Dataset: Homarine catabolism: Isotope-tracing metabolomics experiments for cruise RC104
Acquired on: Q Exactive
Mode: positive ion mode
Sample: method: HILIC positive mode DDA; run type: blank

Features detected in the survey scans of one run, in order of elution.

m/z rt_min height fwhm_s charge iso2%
392.8552 23.65 2.2e4 12 - -
300.9044 23.65 2.1e4 12 - -
434.8122 23.65 2.1e4 12 - -
284.9268 23.65 1.9e4 14 - -
436.8451 23.65 1.5e4 11 - -
264.9335 23.65 1.2e4 40 - -
350.8983 23.65 1.1e4 12 - -
412.8300 23.65 1.1e4 14 - -
97.0080 23.65 9.7e3 28 - -
324.8594 23.65 6.2e3 8 - -
124.0437 23.68 3.7e4 13 - -
261.1430 23.68 3.3e4 40 - -
213.2812 23.68 2.0e4 26 - -
458.8271 23.68 1.8e4 11 - -
474.8044 23.68 1.3e4 8 - -
346.8827 23.68 9.5e3 14 - -
366.8758 23.68 8.9e3 5 - -
75.0941 23.68 6.3e3 8 - -
498.8193 23.70 8.3e3 9 - -
564.7913 23.70 7.9e3 7 - -
155.1065 23.70 6.5e3 25 - -
90.1111 23.70 6.4e3 18 - -
88.0235 23.72 1.1e4 16 - -
564.8294 23.72 1.0e4 8 - -
167.0494 23.72 6.5e3 19 - -
125.0709 23.74 2.3e4 15 - -
140.0817 23.74 1.8e4 20 - -
94.5472 23.74 1.4e4 30 - -
424.8512 23.74 1.0e4 7 - -
608.7929 23.74 8.6e3 10 - -
114.0664 23.74 8.3e3 22 - -
399.8541 23.74 8.1e3 8 - -
134.1175 23.74 7.8e3 46 - -
110.0603 23.74 7.7e3 62 - -
252.0452 23.74 7.5e3 18 - -
86.0799 23.76 1.4e4 22 - -
122.0714 23.76 1.3e4 12 - -
89.0602 23.76 1.1e4 35 - -
640.8286 23.76 1.1e4 9 - -
96.0560 23.76 1.0e4 26 - -
199.1692 23.76 1.0e4 172 - -
179.0636 23.76 9.0e3 49 - -
84.0449 23.76 7.6e3 26 - -
124.0039 23.79 2.4e4 19 - -
755.8117 23.79 2.1e4 11 - -
143.0301 23.79 1.6e4 51 - -
724.8108 23.79 1.3e4 8 - -
538.8044 23.79 1.3e4 8 - -
89.0795 23.79 1.1e4 107 - -
130.0611 23.79 8.4e3 12 - -
230.0843 23.81 3.5e4 8 - -
112.0955 23.81 3.2e4 20 - -
273.1264 23.81 2.5e4 47 - -
110.0715 23.81 2.5e4 72 - -
214.9021 23.81 1.9e4 24 - -
145.0971 23.81 1.8e4 20 - -
95.0859 23.81 1.8e4 11 - -
136.0616 23.81 1.7e4 9 - -
127.0867 23.81 1.6e4 19 - -
109.1014 23.81 1.4e4 20 - -
115.0867 23.81 1.0e4 16 - -
91.5428 23.81 1.0e4 29 - -
181.1625 23.81 6.6e3 8 - -
132.1018 23.81 6.6e3 8 - -
204.9128 23.83 3.7e4 7 - -
270.8844 23.83 2.4e4 8 - -
116.0707 23.83 1.7e4 30 - -
131.0815 23.83 1.4e4 48 - -
100.0509 23.83 1.3e4 23 - -
99.0920 23.83 8.0e3 20 - -
102.0665 23.85 1.3e4 13 - -
95.0188 23.85 1.0e4 20 - -
766.8024 23.87 1.6e4 11 - -
629.8384 23.87 1.5e4 14 - -
116.0820 23.87 1.2e4 16 - -
161.9987 23.90 2.2e4 12 - -
114.1109 23.92 2.9e4 642 - -
717.3294 23.92 2.0e4 7 - -
101.0349 23.92 1.7e4 18 - -
215.1453 23.92 1.5e4 13 - -
103.0506 23.94 2.4e4 19 - -
135.1015 23.94 1.7e4 23 - -
128.9302 23.94 1.5e4 7 - -
123.0072 23.95 2.8e4 25 - -
114.9680 23.95 1.6e4 16 - -
186.9120 23.97 3.2e4 8 - -
116.1072 23.97 3.1e4 33 - -
60.0644 23.97 2.8e4 15 - -
458.8653 23.97 2.5e4 7 - -
111.0555 23.97 2.5e4 43 - -
142.0054 23.97 2.2e4 20 - -
424.8514 23.97 2.1e4 9 - -
195.0876 23.97 1.8e4 9 - -
126.1026 23.98 3.5e4 5 - -
89.0714 23.98 3.0e4 25 - -
86.0798 23.98 2.7e4 6 - -
228.9509 24.00 2.9e4 5 - -
356.8968 24.00 2.2e4 8 - -
107.9751 24.02 2.0e4 11 - -
232.1128 24.02 2.0e4 19 - -
115.0949 24.04 1.8e4 30 - -
62.9731 24.08 2.9e4 12 - -
227.9371 24.11 3.3e4 13 - -
129.0243 24.13 3.6e4 7 - -
84.9642 24.13 3.0e4 11 - -
93.0218 24.17 3.8e4 38 - -
107.0705 24.17 3.3e4 24 - -
116.1072 24.22 3.3e4 9 - -
140.0818 24.25 3.7e4 7 - -
129.0570 24.30 3.5e4 6 - -
62.9732 24.36 3.7e4 20 - -
113.0711 24.61 3.3e4 4 - -
